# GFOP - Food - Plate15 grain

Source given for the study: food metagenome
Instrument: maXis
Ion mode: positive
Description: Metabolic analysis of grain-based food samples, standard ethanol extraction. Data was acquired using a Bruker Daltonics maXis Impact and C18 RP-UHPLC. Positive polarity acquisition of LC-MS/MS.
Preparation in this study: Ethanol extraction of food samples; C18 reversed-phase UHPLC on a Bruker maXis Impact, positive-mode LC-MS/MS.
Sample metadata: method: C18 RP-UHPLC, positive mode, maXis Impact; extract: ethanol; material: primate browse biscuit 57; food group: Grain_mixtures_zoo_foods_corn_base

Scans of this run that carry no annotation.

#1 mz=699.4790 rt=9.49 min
699.4789 (I=100) 505.3362 (I=7) 447.2944 (I=6) 563.3784 (I=5) 389.2515 (I=5) 117.0903 (I=3) 621.4245 (I=3) 157.1035 (I=2) 331.2074 (I=2) 233.1775 (I=2) 175.1344 (I=2) 186.1255 (I=2) 506.3405 (I=2) 679.4634 (I=2) 313.1969 (I=2) 390.2578 (I=1) 622.4232 (I=1) 448.2931 (I=1) 564.3851 (I=1) 371.2387 (I=1) 244.1650 (I=1) 255.1568 (I=1)

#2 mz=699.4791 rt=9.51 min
699.4779 (I=100) 447.2933 (I=8) 563.3785 (I=6) 389.2517 (I=6) 505.3370 (I=5) 621.4207 (I=3) 117.0900 (I=3) 679.4614 (I=2) 175.1340 (I=2) 331.2091 (I=2) 506.3448 (I=2) 157.1216 (I=2) 233.1760 (I=2) 186.1244 (I=2) 157.1053 (I=2) 448.2979 (I=1) 313.1971 (I=1) 390.2542 (I=1) 503.3170 (I=1) 371.2415 (I=1) 564.3785 (I=1) 561.3682 (I=1)

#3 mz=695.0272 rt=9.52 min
447.2941 (I=100) 563.3768 (I=89) 505.3363 (I=88) 117.0907 (I=71) 175.1335 (I=65) 389.2530 (I=64) 621.4166 (I=39) 331.2106 (I=33) 313.2004 (I=32) 186.1255 (I=31) 233.1762 (I=28) 157.1029 (I=28) 679.4601 (I=26) 564.3824 (I=26) 244.1688 (I=23) 99.0811 (I=23) 448.2978 (I=22) 371.2473 (I=21) 506.3416 (I=18) 115.0773 (I=17) 255.1607 (I=16) 215.1425 (I=13)

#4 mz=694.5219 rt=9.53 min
505.3363 (I=100) 447.2918 (I=91) 117.0923 (I=86) 563.3828 (I=78) 389.2566 (I=71) 233.1755 (I=62) 175.1334 (I=55) 621.4150 (I=53) 331.2117 (I=37) 679.4648 (I=33) 186.1246 (I=32) 506.3452 (I=30) 448.2995 (I=27) 622.4230 (I=27) 115.0776 (I=24) 680.4646 (I=23) 284.8137 (I=21) 157.1245 (I=20) 99.0792 (I=17) 387.2332 (I=16) 619.4053 (I=16) 445.2813 (I=15)

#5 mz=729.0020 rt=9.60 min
729.0026 (I=100) 447.2944 (I=9) 365.1024 (I=9) 117.0912 (I=8) 505.3417 (I=7) 563.3647 (I=7) 175.1327 (I=6) 389.2502 (I=5) 679.4518 (I=5)

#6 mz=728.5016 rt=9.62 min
728.4998 (I=100) 447.2982 (I=8) 389.2534 (I=6) 505.3349 (I=5) 563.3809 (I=4) 621.4193 (I=3) 186.1235 (I=2) 564.3781 (I=2) 679.4565 (I=2) 506.3395 (I=2) 233.1759 (I=2) 157.1001 (I=2) 81.0308 (I=2) 197.1113 (I=2) 175.1349 (I=1) 390.2591 (I=1) 448.2934 (I=1) 622.4216 (I=1) 291.2131 (I=1) 184.0732 (I=1) 117.0780 (I=1) 117.0940 (I=1)

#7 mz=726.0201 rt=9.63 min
505.3350 (I=100) 447.2942 (I=88) 117.0911 (I=85) 389.2514 (I=70) 621.4261 (I=66) 186.1251 (I=63) 175.1300 (I=62) 233.1750 (I=57) 679.4647 (I=53) 563.3818 (I=52) 331.2123 (I=37) 157.1025 (I=32) 244.1690 (I=28) 564.3816 (I=27) 448.3011 (I=27) 371.2425 (I=25) 506.3309 (I=24) 115.0755 (I=23) 680.4786 (I=20) 365.1006 (I=19) 390.2563 (I=17) 81.0324 (I=17)

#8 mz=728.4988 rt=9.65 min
728.5003 (I=100) 447.2955 (I=7) 505.3355 (I=6) 563.3810 (I=5) 389.2531 (I=5) 117.0921 (I=5) 186.1254 (I=4) 679.4623 (I=4) 621.4238 (I=3) 175.1324 (I=3) 157.1051 (I=3) 371.2453 (I=2) 564.3819 (I=2) 680.4660 (I=2) 506.3392 (I=2) 622.4271 (I=2) 244.1665 (I=1) 313.1980 (I=1) 215.1447 (I=1) 331.2101 (I=1) 448.3005 (I=1) 99.0826 (I=1)

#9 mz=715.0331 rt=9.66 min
447.2928 (I=100) 505.3361 (I=100) 117.0909 (I=90) 389.2518 (I=84) 175.1342 (I=79) 563.3766 (I=65) 621.4203 (I=54) 233.1752 (I=49) 679.4631 (I=45) 506.3417 (I=31) 186.1238 (I=27) 331.2123 (I=27) 108.0864 (I=26) 115.0749 (I=25) 157.1216 (I=23) 157.1045 (I=22) 448.2953 (I=22) 371.2409 (I=20) 564.3851 (I=20) 313.2005 (I=19) 575.5035 (I=18) 619.4104 (I=17)

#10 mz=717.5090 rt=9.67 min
447.2945 (I=100) 117.0910 (I=96) 505.3363 (I=87) 563.3785 (I=86) 389.2534 (I=74) 175.1334 (I=73) 621.4191 (I=60) 679.4611 (I=44) 233.1757 (I=42) 313.1988 (I=38) 331.2118 (I=32) 157.1225 (I=32) 157.1025 (I=29) 99.0805 (I=28) 448.2982 (I=27) 115.0739 (I=25) 506.3398 (I=24) 108.0866 (I=22) 680.4675 (I=22) 186.1218 (I=22) 564.3816 (I=21) 622.4245 (I=21)

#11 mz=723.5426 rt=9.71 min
505.3369 (I=100) 447.2964 (I=97) 117.0918 (I=76) 563.3812 (I=66) 389.2514 (I=63) 621.4163 (I=61) 679.4622 (I=54) 186.1242 (I=47) 157.1045 (I=41) 175.1316 (I=40) 233.1761 (I=23) 448.2994 (I=20) 115.0749 (I=19) 390.2552 (I=17) 564.3801 (I=16) 371.2360 (I=16) 622.4250 (I=16) 313.1969 (I=16) 331.2077 (I=16) 506.3372 (I=15) 429.2851 (I=14) 561.3682 (I=13)

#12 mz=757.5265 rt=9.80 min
757.5195 (I=100) 447.2933 (I=7) 184.0752 (I=6) 621.4171 (I=6) 563.3807 (I=6) 117.0902 (I=4) 186.1226 (I=4) 389.2492 (I=4) 505.3312 (I=4) 448.2985 (I=4) 622.4249 (I=4) 737.5077 (I=3) 175.1377 (I=3) 679.4596 (I=3) 233.1755 (I=3) 157.1023 (I=3) 331.2280 (I=2) 506.3355 (I=2) 206.1391 (I=2) 331.2026 (I=2) 157.1254 (I=2) 291.2168 (I=2)

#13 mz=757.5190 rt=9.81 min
757.5201 (I=100) 505.3363 (I=8) 447.2938 (I=7) 563.3781 (I=6) 117.0909 (I=5) 621.4218 (I=5) 389.2477 (I=4) 186.1243 (I=4) 184.0725 (I=4) 679.4640 (I=4) 175.1328 (I=4) 233.1766 (I=4) 313.2005 (I=3) 564.3837 (I=3) 390.2514 (I=2) 331.2120 (I=2) 737.5076 (I=2) 157.1037 (I=2) 622.4174 (I=2) 445.2780 (I=2) 448.3037 (I=2) 177.1168 (I=2)

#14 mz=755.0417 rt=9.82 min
117.0921 (I=100) 563.3781 (I=86) 447.2939 (I=83) 186.1238 (I=71) 505.3348 (I=70) 175.1330 (I=67) 389.2535 (I=58) 621.4209 (I=47) 679.4614 (I=47) 157.1042 (I=40) 622.4198 (I=39) 564.3821 (I=38) 331.2083 (I=37) 737.5020 (I=33) 233.1759 (I=32) 215.1432 (I=31) 448.3019 (I=29) 313.2061 (I=25) 291.2203 (I=23) 680.4805 (I=22) 184.0760 (I=22) 390.2592 (I=21)

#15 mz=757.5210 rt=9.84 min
757.5213 (I=100) 447.2936 (I=6) 505.3364 (I=6) 389.2547 (I=6) 563.3787 (I=5) 621.4213 (I=4) 117.0906 (I=4) 679.4598 (I=4) 186.1240 (I=3) 175.1318 (I=2) 737.5069 (I=2) 157.1044 (I=2) 448.2987 (I=2) 233.1759 (I=2) 331.2109 (I=2) 680.4667 (I=2) 622.4219 (I=2) 215.1466 (I=1) 506.3376 (I=1) 313.1978 (I=1) 184.0734 (I=1) 564.3779 (I=1)

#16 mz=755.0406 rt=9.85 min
505.3352 (I=100) 563.3792 (I=89) 447.2934 (I=89) 621.4198 (I=73) 389.2514 (I=70) 175.1326 (I=65) 186.1244 (I=63) 117.0913 (I=62) 233.1750 (I=50) 737.5021 (I=46) 679.4589 (I=46) 157.1035 (I=34) 331.2088 (I=31) 564.3783 (I=30) 448.2977 (I=29) 506.3409 (I=27) 313.1996 (I=25) 622.4235 (I=23) 680.4662 (I=23) 108.0865 (I=21) 215.1445 (I=21) 115.0739 (I=20)

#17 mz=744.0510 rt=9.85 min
447.2945 (I=100) 505.3350 (I=98) 117.0915 (I=92) 175.1329 (I=85) 563.3782 (I=83) 389.2518 (I=82) 621.4195 (I=66) 233.1752 (I=50) 679.4622 (I=46) 157.1214 (I=42) 737.5044 (I=39) 108.0861 (I=29) 313.1989 (I=28) 331.2084 (I=25) 186.1245 (I=24) 115.0755 (I=24) 622.4257 (I=21) 564.3802 (I=20) 137.1063 (I=19) 448.2990 (I=18) 680.4648 (I=18) 506.3399 (I=17)

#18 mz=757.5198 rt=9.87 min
757.5206 (I=100) 505.3357 (I=6) 447.2939 (I=6) 563.3782 (I=5) 389.2509 (I=5) 621.4197 (I=4) 679.4626 (I=3) 186.1239 (I=3) 117.0916 (I=3) 175.1328 (I=2) 737.5035 (I=2) 331.2108 (I=2) 506.3406 (I=2) 157.1049 (I=2) 622.4214 (I=2) 233.1745 (I=2) 448.2971 (I=2) 564.3817 (I=1) 680.4647 (I=1) 313.1987 (I=1) 215.1465 (I=1) 157.1218 (I=1)

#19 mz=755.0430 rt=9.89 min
505.3357 (I=100) 563.3773 (I=92) 447.2939 (I=91) 389.2513 (I=74) 621.4220 (I=69) 186.1242 (I=67) 117.0910 (I=66) 175.1335 (I=59) 679.4625 (I=46) 737.5039 (I=39) 233.1752 (I=39) 157.1226 (I=33) 157.1040 (I=30) 564.3812 (I=29) 506.3387 (I=28) 622.4239 (I=27) 331.2099 (I=26) 680.4635 (I=24) 313.1983 (I=22) 448.2993 (I=21) 115.0752 (I=21) 371.2420 (I=20)

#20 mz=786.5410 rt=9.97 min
786.5414 (I=100) 184.0726 (I=24) 563.3763 (I=9) 389.2543 (I=6) 505.3438 (I=6) 186.1264 (I=5) 117.0903 (I=5) 621.4194 (I=5) 233.1767 (I=4) 175.1309 (I=4) 679.4597 (I=3) 505.3059 (I=3) 737.5107 (I=3) 115.0742 (I=3) 738.5209 (I=3) 447.3082 (I=3) 284.8157 (I=3) 365.1069 (I=3) 679.4288 (I=3) 680.4622 (I=3) 157.1034 (I=2) 190.8994 (I=2)

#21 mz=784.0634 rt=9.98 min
184.0741 (I=100) 447.2924 (I=57) 679.4633 (I=53) 505.3379 (I=49) 563.3766 (I=49) 117.0904 (I=34) 389.2517 (I=33) 737.5039 (I=32) 621.4130 (I=32) 175.1319 (I=27) 331.2151 (I=21) 186.1225 (I=19) 390.2578 (I=19) 622.4214 (I=17) 177.1187 (I=17) 233.1754 (I=17) 244.1637 (I=16) 506.3389 (I=16) 503.3158 (I=15) 307.2639 (I=14) 371.2328 (I=14) 137.1077 (I=13)

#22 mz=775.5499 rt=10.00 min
117.0909 (I=100) 447.2957 (I=72) 505.3327 (I=66) 389.2505 (I=65) 563.3789 (I=63) 621.4196 (I=59) 175.1327 (I=57) 233.1750 (I=40) 99.0803 (I=35) 737.5074 (I=35) 679.4639 (I=33) 184.0741 (I=31) 157.1211 (I=29) 186.1250 (I=27) 115.0756 (I=24) 157.1042 (I=23) 108.0855 (I=23) 313.2012 (I=22) 448.2947 (I=22) 331.2088 (I=21) 738.5104 (I=21) 506.3372 (I=20)

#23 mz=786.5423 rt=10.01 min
786.5406 (I=100) 447.2925 (I=6) 563.3779 (I=6) 505.3355 (I=6) 117.0905 (I=5) 621.4199 (I=4) 389.2522 (I=4) 679.4641 (I=4) 184.0733 (I=3) 737.4986 (I=3) 175.1325 (I=3) 186.1252 (I=2) 157.1020 (I=2) 157.1212 (I=2) 313.1985 (I=2) 215.1455 (I=2) 622.4288 (I=2) 506.3410 (I=1) 448.2992 (I=1) 564.3796 (I=1) 331.2099 (I=1) 738.5097 (I=1)

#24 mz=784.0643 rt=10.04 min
447.2948 (I=100) 505.3351 (I=95) 563.3771 (I=88) 389.2525 (I=85) 621.4195 (I=75) 117.0910 (I=64) 679.4624 (I=59) 175.1329 (I=56) 186.1246 (I=43) 737.5014 (I=43) 157.1038 (I=38) 233.1753 (I=37) 157.1221 (I=30) 506.3421 (I=28) 564.3820 (I=27) 331.2111 (I=27) 390.2557 (I=24) 215.1457 (I=24) 448.2973 (I=24) 313.1989 (I=22) 115.0753 (I=22) 738.5038 (I=22)

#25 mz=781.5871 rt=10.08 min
447.2942 (I=100) 505.3356 (I=92) 563.3792 (I=86) 621.4210 (I=84) 389.2529 (I=71) 117.0910 (I=69) 679.4624 (I=68) 175.1334 (I=58) 737.5059 (I=51) 157.1031 (I=37) 186.1239 (I=37) 233.1746 (I=35) 157.1221 (I=30) 331.2116 (I=26) 564.3843 (I=25) 622.4240 (I=22) 313.2010 (I=22) 506.3406 (I=21) 215.1469 (I=20) 99.0798 (I=19) 448.2960 (I=19) 680.4644 (I=19)

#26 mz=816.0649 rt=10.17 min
816.0649 (I=100) 447.2979 (I=8) 621.4182 (I=7) 505.3369 (I=6) 563.3715 (I=5) 186.1268 (I=5) 679.4626 (I=5) 175.1339 (I=4) 184.0701 (I=4) 737.4997 (I=4) 117.0927 (I=3) 795.5503 (I=3) 331.2115 (I=3) 215.1430 (I=3) 389.2505 (I=3) 157.1237 (I=3) 622.4222 (I=3) 564.3852 (I=2) 680.4611 (I=2) 244.1654 (I=2) 291.2201 (I=2) 814.5496 (I=2)

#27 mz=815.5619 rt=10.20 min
815.5613 (I=100) 505.3345 (I=8) 563.3795 (I=7) 447.2938 (I=6) 621.4197 (I=6) 679.4616 (I=5) 389.2513 (I=5) 117.0915 (I=4) 186.1246 (I=4) 175.1325 (I=3) 737.5050 (I=2) 157.1050 (I=2) 157.1209 (I=2) 564.3820 (I=2) 622.4215 (I=2) 215.1454 (I=2) 795.5423 (I=2) 680.4630 (I=2) 331.2103 (I=2) 233.1749 (I=2) 390.2555 (I=2) 796.5503 (I=2)

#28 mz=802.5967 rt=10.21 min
447.2950 (I=100) 505.3363 (I=93) 621.4211 (I=85) 563.3788 (I=80) 175.1329 (I=79) 117.0911 (I=78) 389.2519 (I=71) 679.4641 (I=53) 233.1758 (I=52) 737.5028 (I=49) 157.1214 (I=41) 795.5427 (I=38) 186.1245 (I=36) 157.1042 (I=32) 115.0752 (I=29) 680.4654 (I=27) 331.2100 (I=26) 506.3432 (I=26) 622.4232 (I=25) 313.1977 (I=24) 564.3760 (I=24) 99.0801 (I=22)

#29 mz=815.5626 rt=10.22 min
815.5618 (I=100) 447.2951 (I=6) 505.3362 (I=6) 563.3781 (I=6) 389.2527 (I=5) 679.4617 (I=5) 621.4190 (I=5) 737.5039 (I=3) 117.0905 (I=3) 175.1319 (I=3) 186.1235 (I=3) 795.5474 (I=2) 233.1746 (I=2) 157.1036 (I=2) 506.3357 (I=2) 215.1452 (I=2) 680.4642 (I=2) 331.2105 (I=2) 622.4241 (I=1) 244.1658 (I=1) 448.2997 (I=1) 313.1988 (I=1)

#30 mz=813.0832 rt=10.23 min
505.3354 (I=100) 447.2936 (I=95) 563.3773 (I=94) 389.2529 (I=92) 621.4211 (I=88) 679.4615 (I=70) 117.0908 (I=66) 175.1321 (I=64) 186.1237 (I=63) 737.5039 (I=57) 795.5457 (I=49) 233.1765 (I=43) 157.1222 (I=38) 157.1038 (I=35) 564.3816 (I=34) 622.4243 (I=32) 506.3381 (I=30) 680.4668 (I=29) 448.2996 (I=25) 215.1460 (I=24) 738.5070 (I=23) 331.2121 (I=23)

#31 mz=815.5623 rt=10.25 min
815.5620 (I=100) 505.3367 (I=6) 447.2940 (I=5) 563.3771 (I=5) 621.4207 (I=5) 679.4621 (I=5) 737.5032 (I=4) 389.2524 (I=3) 186.1239 (I=3) 117.0907 (I=3) 175.1337 (I=2) 795.5461 (I=2) 157.1037 (I=2) 680.4664 (I=2) 233.1750 (I=2) 564.3824 (I=2) 506.3406 (I=2) 622.4247 (I=2) 448.2994 (I=1) 157.1212 (I=1) 331.2123 (I=1) 738.5092 (I=1)

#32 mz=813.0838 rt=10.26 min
505.3371 (I=100) 447.2945 (I=96) 563.3777 (I=93) 621.4197 (I=88) 679.4609 (I=77) 117.0908 (I=75) 389.2513 (I=72) 737.5047 (I=59) 175.1334 (I=57) 186.1239 (I=46) 233.1747 (I=44) 622.4247 (I=34) 795.5457 (I=34) 157.1035 (I=33) 680.4654 (I=31) 157.1209 (I=27) 331.2095 (I=27) 448.2975 (I=26) 215.1452 (I=26) 738.5057 (I=25) 564.3820 (I=25) 506.3388 (I=24)

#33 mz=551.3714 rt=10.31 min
551.3710 (I=100) 505.3437 (I=6) 117.0903 (I=5) 447.2914 (I=5) 389.2511 (I=4) 175.1319 (I=2) 232.1132 (I=2) 174.0743 (I=2) 548.0544 (I=2) 331.2229 (I=2) 409.2677 (I=2) 467.3106 (I=2)

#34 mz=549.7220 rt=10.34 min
389.2477 (I=100) 447.2911 (I=96) 494.0044 (I=89) 175.1335 (I=83) 505.3303 (I=71) 448.3022 (I=53) 296.2537 (I=49) 496.3318 (I=49)

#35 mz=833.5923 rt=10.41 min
117.0912 (I=100) 563.3785 (I=80) 447.2944 (I=78) 175.1331 (I=77) 505.3359 (I=75) 621.4183 (I=66) 679.4607 (I=64) 389.2527 (I=62) 233.1742 (I=55) 737.5069 (I=43) 157.1219 (I=40) 186.1246 (I=38) 795.5494 (I=33) 157.1052 (I=30) 115.0751 (I=29) 680.4652 (I=24) 622.4241 (I=24) 108.0857 (I=23) 99.0806 (I=23) 738.5079 (I=23) 331.2098 (I=23) 564.3823 (I=21)

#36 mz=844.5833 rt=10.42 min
844.5830 (I=100) 563.3784 (I=6) 447.2951 (I=6) 621.4194 (I=5) 505.3343 (I=5) 679.4616 (I=5) 737.5057 (I=4) 186.1245 (I=4) 389.2517 (I=3) 117.0915 (I=3) 175.1324 (I=3) 795.5435 (I=3) 157.1041 (I=2) 157.1212 (I=2) 622.4249 (I=2) 215.1468 (I=2) 680.4651 (I=2) 233.1749 (I=2) 448.2967 (I=2) 564.3810 (I=2) 738.5057 (I=2) 331.2115 (I=2)

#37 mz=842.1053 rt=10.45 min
621.4209 (I=100) 447.2953 (I=96) 679.4619 (I=95) 563.3777 (I=94) 505.3360 (I=92) 737.5046 (I=72) 389.2522 (I=69) 117.0906 (I=64) 175.1331 (I=58) 795.5474 (I=46) 186.1245 (I=44) 157.1044 (I=34) 622.4234 (I=33) 157.1208 (I=32) 233.1740 (I=32) 738.5101 (I=30) 680.4641 (I=29) 506.3394 (I=24) 99.0803 (I=23) 215.1458 (I=23) 796.5495 (I=22) 564.3840 (I=22)

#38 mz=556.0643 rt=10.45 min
175.1337 (I=100) 117.0909 (I=98) 108.0859 (I=86) 447.2933 (I=85) 505.3367 (I=85) 389.2507 (I=83) 157.1220 (I=67) 99.0802 (I=65) 137.1064 (I=51) 233.1765 (I=50) 87.0454 (I=46) 166.1270 (I=35) 115.0761 (I=30) 506.3430 (I=27) 331.2118 (I=26) 195.1483 (I=26) 79.0660 (I=23) 371.2440 (I=23) 313.1977 (I=21) 448.2929 (I=17) 59.0517 (I=17) 390.2553 (I=15)

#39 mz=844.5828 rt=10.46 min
844.5823 (I=100) 505.3361 (I=6) 621.4188 (I=6) 563.3777 (I=6) 679.4612 (I=5) 447.2942 (I=5) 389.2522 (I=4) 737.5037 (I=4) 117.0909 (I=3) 795.5467 (I=3) 175.1329 (I=3) 186.1235 (I=3) 622.4235 (I=2) 680.4630 (I=2) 233.1745 (I=2) 564.3810 (I=2) 157.1039 (I=2) 738.5047 (I=2) 215.1451 (I=1) 796.5497 (I=1) 157.1222 (I=1) 331.2095 (I=1)

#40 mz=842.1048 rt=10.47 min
447.2948 (I=100) 563.3773 (I=97) 621.4199 (I=94) 505.3357 (I=88) 679.4606 (I=87) 737.5034 (I=77) 389.2520 (I=72) 117.0908 (I=62) 175.1330 (I=62) 795.5471 (I=54) 186.1239 (I=51) 157.1042 (I=46) 233.1756 (I=34) 622.4230 (I=34) 680.4655 (I=31) 564.3828 (I=31) 331.2111 (I=28) 738.5060 (I=28) 506.3398 (I=27) 215.1437 (I=26) 448.2961 (I=26) 796.5495 (I=23)

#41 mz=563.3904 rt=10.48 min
447.2939 (I=100) 389.2513 (I=75) 505.3371 (I=62) 409.2691 (I=57) 380.2465 (I=54) 438.2884 (I=39) 117.0907 (I=34) 371.2415 (I=30) 313.2015 (I=29) 175.1330 (I=29) 351.2259 (I=29) 467.3112 (I=29) 438.7902 (I=25) 331.2114 (I=24) 380.7480 (I=22) 448.2964 (I=21) 233.1742 (I=21) 467.8108 (I=19) 506.3382 (I=19) 409.7716 (I=16) 322.2043 (I=16) 186.1236 (I=15)

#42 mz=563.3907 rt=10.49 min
447.2944 (I=100) 389.2513 (I=87) 505.3357 (I=63) 409.2670 (I=53) 117.0905 (I=49) 380.2480 (I=43) 467.3090 (I=41) 438.2895 (I=39) 331.2094 (I=33) 313.1982 (I=31) 371.2398 (I=27) 175.1324 (I=26) 429.2834 (I=25) 448.2960 (I=25) 351.2245 (I=24) 409.7656 (I=22) 438.7925 (I=21) 506.3401 (I=20) 390.2555 (I=20) 380.7473 (I=20) 496.3321 (I=19) 342.2193 (I=17)

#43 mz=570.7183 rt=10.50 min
570.7184 (I=100) 447.2959 (I=5) 389.2545 (I=4) 505.3340 (I=4) 563.3771 (I=4) 380.2466 (I=2) 467.3131 (I=2) 409.2652 (I=2) 313.1997 (I=1) 175.1310 (I=1) 117.0920 (I=1) 331.2057 (I=1) 448.2978 (I=1) 564.3848 (I=1) 438.2904 (I=1) 186.1255 (I=1) 157.1223 (I=1) 371.2452 (I=1) 115.0752 (I=1) 503.3158 (I=1) 496.3248 (I=1) 390.2573 (I=1)

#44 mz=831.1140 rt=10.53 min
117.0907 (I=100) 447.2943 (I=99) 175.1325 (I=84) 621.4197 (I=83) 505.3343 (I=83) 563.3766 (I=81) 679.4619 (I=73) 389.2515 (I=73) 737.5021 (I=60) 233.1750 (I=56) 186.1240 (I=45) 157.1226 (I=41) 795.5479 (I=38) 115.0751 (I=35) 157.1044 (I=32) 680.4635 (I=31) 331.2100 (I=30) 622.4246 (I=27) 313.1988 (I=24) 99.0799 (I=23) 506.3409 (I=23) 564.3818 (I=22)

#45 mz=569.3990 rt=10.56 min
447.2937 (I=100) 117.0904 (I=90) 175.1377 (I=85) 389.2516 (I=85) 331.2082 (I=81) 563.3712 (I=79) 438.2861 (I=68) 282.2819 (I=55) 115.0754 (I=51) 564.3820 (I=50)

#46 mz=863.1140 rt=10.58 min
117.0904 (I=100) 175.1324 (I=83) 447.2939 (I=77) 679.4609 (I=74) 563.3779 (I=72) 505.3379 (I=71) 621.4197 (I=62) 389.2522 (I=61) 737.5101 (I=55) 186.1236 (I=49) 233.1761 (I=45) 795.5468 (I=41) 157.1216 (I=36) 99.0809 (I=34) 157.1037 (I=33) 853.5870 (I=26) 115.0754 (I=23) 680.4621 (I=22) 622.4216 (I=19) 564.3835 (I=18) 291.2181 (I=18) 796.5504 (I=17)

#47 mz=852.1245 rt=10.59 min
117.0905 (I=100) 175.1325 (I=95) 108.0858 (I=79) 137.1058 (I=53) 233.1738 (I=49) 115.0754 (I=36) 157.1213 (I=35) 87.0454 (I=25) 166.1280 (I=25) 99.0802 (I=16) 425.3151 (I=14) 291.2149 (I=12) 367.2702 (I=12) 118.0945 (I=11) 309.2272 (I=11) 349.2605 (I=10) 59.0523 (I=10) 204.1523 (I=10) 176.1347 (I=9) 159.1380 (I=8) 483.3585 (I=7) 251.1884 (I=7)

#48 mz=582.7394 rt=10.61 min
447.2936 (I=100) 389.2518 (I=74) 409.2667 (I=67) 505.3338 (I=63) 438.2880 (I=50) 467.3065 (I=48) 380.2476 (I=40) 563.3782 (I=39) 117.0907 (I=38) 331.2082 (I=31) 313.1961 (I=30) 448.2974 (I=28) 175.1329 (I=27) 351.2256 (I=26) 438.7906 (I=25) 467.8118 (I=24) 409.7671 (I=22) 496.3326 (I=21) 157.1033 (I=20) 342.2206 (I=20) 371.2402 (I=20) 564.3806 (I=17)

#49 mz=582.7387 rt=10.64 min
447.2945 (I=100) 389.2517 (I=82) 505.3347 (I=68) 409.2677 (I=64) 380.2470 (I=61) 438.2872 (I=56) 563.3772 (I=55) 467.3096 (I=44) 117.0914 (I=36) 438.7885 (I=32) 331.2094 (I=31) 175.1330 (I=30) 409.7715 (I=27) 351.2246 (I=27) 313.1983 (I=27) 496.3305 (I=27) 186.1222 (I=25) 157.1036 (I=25) 448.2972 (I=25) 380.7468 (I=21) 467.8129 (I=21) 233.1728 (I=19)

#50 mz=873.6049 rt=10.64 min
873.6037 (I=100) 563.3777 (I=6) 621.4200 (I=5) 447.2933 (I=5) 679.4606 (I=5) 505.3357 (I=5) 737.5045 (I=5) 389.2529 (I=4) 795.5454 (I=4) 186.1236 (I=4) 175.1332 (I=3) 117.0911 (I=3) 853.5849 (I=2) 622.4229 (I=2) 680.4656 (I=2) 738.5082 (I=2) 157.1213 (I=2) 157.1033 (I=2) 233.1757 (I=2) 564.3791 (I=2) 215.1463 (I=2) 796.5501 (I=2)

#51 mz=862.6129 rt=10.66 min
117.0908 (I=100) 175.1329 (I=89) 505.3361 (I=82) 447.2940 (I=79) 563.3777 (I=77) 679.4615 (I=76) 621.4199 (I=72) 389.2517 (I=63) 737.5035 (I=59) 233.1752 (I=57) 157.1216 (I=48) 186.1241 (I=44) 795.5462 (I=41) 157.1050 (I=36) 853.5870 (I=29) 680.4655 (I=29) 115.0751 (I=28) 99.0805 (I=26) 622.4225 (I=25) 331.2105 (I=23) 738.5067 (I=23) 564.3802 (I=22)

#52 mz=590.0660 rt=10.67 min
590.0652 (I=100) 447.2934 (I=4) 563.3786 (I=4) 389.2538 (I=3) 505.3386 (I=3) 409.2673 (I=2) 117.0913 (I=2) 438.2889 (I=2) 313.1991 (I=2) 467.3066 (I=2) 175.1327 (I=2) 331.2108 (I=1) 564.3831 (I=1) 448.3008 (I=1) 380.2473 (I=1) 496.3308 (I=1) 371.2400 (I=1) 438.7925 (I=1) 351.2295 (I=1) 380.7500 (I=1) 342.2225 (I=1) 503.3173 (I=1)

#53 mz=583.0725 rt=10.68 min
447.2939 (I=100) 389.2522 (I=73) 505.3368 (I=71) 409.2679 (I=52) 438.2886 (I=48) 380.2473 (I=47) 563.3782 (I=44) 467.3090 (I=39) 117.0907 (I=39) 313.1996 (I=31) 331.2088 (I=30) 175.1331 (I=28) 351.2262 (I=27) 496.3290 (I=25) 448.2975 (I=24) 409.7694 (I=23) 186.1231 (I=21) 438.7910 (I=20) 467.8100 (I=19) 371.2403 (I=19) 506.3393 (I=18) 380.7463 (I=18)

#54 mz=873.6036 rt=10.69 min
873.6037 (I=100) 621.4186 (I=6) 563.3779 (I=5) 679.4611 (I=5) 505.3361 (I=5) 447.2939 (I=5) 737.5028 (I=4) 389.2524 (I=3) 186.1244 (I=3) 117.0907 (I=3) 795.5456 (I=3) 175.1333 (I=2) 853.5881 (I=2) 680.4650 (I=2) 622.4231 (I=2) 738.5066 (I=2) 233.1747 (I=2) 564.3824 (I=2) 157.1029 (I=2) 157.1212 (I=2) 331.2118 (I=1) 796.5525 (I=1)

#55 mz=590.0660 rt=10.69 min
590.0656 (I=100) 447.2951 (I=5) 389.2510 (I=4) 505.3378 (I=3) 563.3765 (I=3) 438.2895 (I=2) 117.0898 (I=2) 409.2666 (I=2) 380.2463 (I=2) 467.3085 (I=1) 371.2399 (I=1) 313.1995 (I=1) 496.3325 (I=1) 331.2103 (I=1) 351.2263 (I=1) 175.1332 (I=1) 564.3779 (I=1) 438.7932 (I=1) 506.3405 (I=1) 448.2974 (I=1) 233.1749 (I=1) 390.2538 (I=1)

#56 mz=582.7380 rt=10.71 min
447.2938 (I=100) 389.2514 (I=88) 505.3354 (I=73) 409.2668 (I=67) 380.2462 (I=51) 563.3774 (I=51) 438.2895 (I=50) 117.0904 (I=48) 467.3085 (I=42) 313.2010 (I=31) 351.2250 (I=31) 331.2090 (I=29) 448.2974 (I=27) 380.7491 (I=27) 438.7899 (I=27) 175.1335 (I=24) 506.3395 (I=24) 467.8098 (I=24) 371.2392 (I=21) 409.7701 (I=21) 525.3521 (I=20) 496.3290 (I=20)

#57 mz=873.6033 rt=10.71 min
873.6037 (I=100) 563.3776 (I=5) 621.4200 (I=5) 679.4614 (I=5) 505.3363 (I=5) 737.5043 (I=4) 447.2936 (I=4) 389.2524 (I=4) 117.0911 (I=3) 795.5455 (I=3) 175.1323 (I=3) 186.1238 (I=3) 157.1038 (I=2) 680.4634 (I=2) 853.5868 (I=2) 622.4214 (I=2) 233.1752 (I=2) 738.5072 (I=2) 157.1208 (I=2) 564.3788 (I=1) 796.5493 (I=1) 506.3394 (I=1)

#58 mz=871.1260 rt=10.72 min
447.2947 (I=100) 505.3363 (I=99) 621.4181 (I=99) 679.4615 (I=95) 563.3775 (I=91) 737.5027 (I=83) 175.1325 (I=71) 117.0910 (I=70) 389.2516 (I=67) 795.5464 (I=66) 186.1243 (I=51) 853.5881 (I=48) 233.1741 (I=45) 157.1033 (I=41) 157.1218 (I=40) 680.4680 (I=39) 622.4233 (I=37) 215.1461 (I=35) 738.5084 (I=33) 564.3818 (I=30) 99.0806 (I=29) 244.1657 (I=28)

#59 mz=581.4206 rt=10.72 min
447.2938 (I=100) 389.2516 (I=95) 505.3340 (I=74) 438.2880 (I=64) 380.2467 (I=58) 409.2663 (I=58) 563.3773 (I=52) 467.3068 (I=50) 117.0903 (I=41) 313.1981 (I=34) 331.2095 (I=31) 351.2254 (I=31) 175.1324 (I=30) 496.3303 (I=28) 409.7678 (I=27) 371.2410 (I=26) 380.7483 (I=25) 448.2980 (I=25) 438.7916 (I=23) 467.8112 (I=23) 233.1757 (I=21) 525.3499 (I=21)

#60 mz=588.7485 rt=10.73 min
563.3784 (I=100) 447.2935 (I=96) 389.2494 (I=91) 505.3340 (I=83) 380.2473 (I=52) 409.2693 (I=49) 117.0908 (I=48) 467.3098 (I=44) 438.2869 (I=39) 496.3313 (I=39) 390.2553 (I=32) 564.3823 (I=32) 313.2002 (I=32) 175.1333 (I=30) 351.2268 (I=29) 438.7903 (I=28) 448.2973 (I=27) 467.8054 (I=25) 371.2412 (I=24) 331.2108 (I=24) 506.3415 (I=23) 558.0214 (I=22)
